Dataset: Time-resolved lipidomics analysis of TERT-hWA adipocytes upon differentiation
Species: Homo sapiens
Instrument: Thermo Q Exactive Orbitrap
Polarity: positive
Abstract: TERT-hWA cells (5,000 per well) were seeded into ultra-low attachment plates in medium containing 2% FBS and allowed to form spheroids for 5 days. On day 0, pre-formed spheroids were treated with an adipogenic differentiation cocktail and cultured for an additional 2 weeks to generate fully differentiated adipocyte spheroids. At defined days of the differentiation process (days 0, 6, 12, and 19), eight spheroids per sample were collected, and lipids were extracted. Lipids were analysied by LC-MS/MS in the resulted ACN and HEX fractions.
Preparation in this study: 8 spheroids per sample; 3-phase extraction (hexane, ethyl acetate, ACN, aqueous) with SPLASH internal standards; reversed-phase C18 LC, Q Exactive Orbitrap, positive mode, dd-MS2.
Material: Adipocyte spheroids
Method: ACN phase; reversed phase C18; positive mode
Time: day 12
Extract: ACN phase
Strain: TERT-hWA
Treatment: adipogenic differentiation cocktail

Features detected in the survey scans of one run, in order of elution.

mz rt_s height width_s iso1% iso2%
539.320 223 4.2e4 11 - -
427.246 223 3.2e4 88 - -
357.204 223 2.4e4 24 - -
313.162 223 1.9e4 16 - -
578.349 228 1.2e5 8 - -
760.579 228 8.0e4 8 - -
716.553 233 1.2e5 11 - -
614.333 233 7.2e4 32 - -
634.802 233 2.3e4 21 - -
438.299 236 1.4e5 11 - -
539.050 236 8.0e4 11 - -
510.355 236 4.0e4 11 - -
304.895 239 1.5e5 257 - -
474.379 239 1.0e5 11 - -
440.870 239 8.4e4 300 - -
364.811 239 7.0e4 227 - -
370.369 239 4.3e4 56 - -
401.411 239 3.5e4 80 - -
385.873 239 3.2e4 43 - -
460.363 241 1.5e5 11 - -
409.234 241 1.3e5 21 - -
478.439 241 6.6e4 11 - -
356.353 241 6.5e4 101 - -
508.857 241 6.5e4 271 - -
576.845 241 4.6e4 262 - -
388.255 241 3.9e4 69 - -
408.260 241 3.5e4 83 - -
392.265 241 3.3e4 88 - -
358.296 241 3.0e4 32 - -
261.222 241 2.9e4 72 - -
311.295 241 2.6e4 80 - -
733.519 244 1.5e5 11 - -
447.249 244 1.1e5 11 - -
425.267 244 1.1e5 11 - -
492.885 244 5.8e4 198 - -
320.280 244 3.8e4 40 - -
310.223 244 3.4e4 198 - -
260.150 244 3.1e4 42 - -
564.815 244 2.9e4 75 - -
453.861 244 2.6e4 45 - -
272.945 244 2.6e4 67 - -
334.837 244 2.3e4 19 - -
328.248 247 3.4e4 72 - -
650.440 249 1.4e5 21 - -
369.384 249 3.6e4 11 - -
252.181 249 3.0e4 217 - -
499.905 249 2.7e4 32 - -
422.348 252 3.4e4 11 - -
423.292 252 2.4e4 19 - -
389.209 255 1.1e5 16 37 -
275.237 255 3.3e4 120 - -
776.808 255 2.5e4 16 - -
335.255 257 2.7e4 21 - -
428.374 257 2.7e4 27 - -
834.766 257 2.7e4 37 - -
376.319 260 5.5e4 13 - -
354.337 260 5.2e4 24 - -
399.395 260 5.0e4 13 - -
356.389 260 2.2e4 21 - -
371.102 263 9.6e4 13 - -
385.379 263 5.0e4 11 - -
292.212 263 2.5e4 24 - -
358.332 265 8.1e4 101 - -
330.300 265 5.0e4 182 - -
441.300 268 8.1e4 16 - -
651.445 268 6.4e4 8 - -
486.359 268 3.6e4 50 - -
629.370 268 2.6e4 16 - -
294.192 268 2.6e4 27 - -
485.327 271 1.5e5 8 - -
1052.767 271 8.5e4 11 - -
488.374 271 4.5e4 45 - -
378.335 271 3.1e4 72 - -
299.147 271 2.3e4 42 - -
391.342 273 6.0e4 19 - -
355.227 273 5.6e4 16 - -
349.237 273 2.8e4 16 - -
604.791 276 3.5e4 45 - -
309.204 276 3.5e4 34 - -
964.715 279 1.4e5 11 - -
392.374 281 1.6e5 21 20 -
347.316 281 1.1e5 11 - -
546.355 281 3.9e4 11 - -
268.155 284 3.4e4 120 - -
498.278 284 3.0e4 24 - -
253.216 284 2.5e4 29 - -
386.326 287 1.3e5 8 - -
385.235 287 7.7e4 123 - -
482.325 287 7.3e4 11 - -
592.420 287 6.8e4 11 - -
379.282 287 5.9e4 84 - -
430.409 287 4.2e4 83 - -
325.272 289 6.6e4 32 - -
336.238 289 2.9e4 219 - -
390.196 292 1.6e5 11 - -
563.069 292 1.2e5 8 - -
425.335 292 7.0e4 8 - -
436.367 292 5.1e4 43 - -
442.827 292 3.6e4 209 - -
560.873 292 3.3e4 198 - -
